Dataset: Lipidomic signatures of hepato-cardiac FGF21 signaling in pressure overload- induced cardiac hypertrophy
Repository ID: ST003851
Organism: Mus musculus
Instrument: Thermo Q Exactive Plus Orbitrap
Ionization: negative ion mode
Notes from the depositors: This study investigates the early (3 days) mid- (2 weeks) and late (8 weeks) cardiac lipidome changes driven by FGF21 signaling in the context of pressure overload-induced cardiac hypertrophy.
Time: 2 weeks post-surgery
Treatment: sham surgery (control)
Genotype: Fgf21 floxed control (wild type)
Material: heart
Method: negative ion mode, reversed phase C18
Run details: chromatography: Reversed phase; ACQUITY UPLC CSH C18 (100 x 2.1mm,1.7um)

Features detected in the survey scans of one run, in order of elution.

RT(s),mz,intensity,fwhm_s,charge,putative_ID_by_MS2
1106,163.839,8.5e5,5,-,
1106,165.836,8.4e5,5,-,
1106,189.861,3.7e5,4,-,
1107,197.807,2.0e6,61,-,
1116,1326.189,6.0e5,3,1,
1127,325.185,5.6e5,94,-,C18H29O3S-
1139,231.931,4.1e5,11,-,
1139,170.832,9.3e5,2,-,
1139,168.835,5.9e5,3,-,
1139,172.829,5.0e5,3,-,
1146,340.941,5.9e5,15,1,
1147,312.837,3.8e5,11,-,
1149,258.901,2.9e6,15,-,
1149,259.901,6.1e5,14,1,
1149,215.845,6.0e5,18,-,
1149,287.904,3.7e5,17,1,
1150,202.856,4.4e5,19,1,
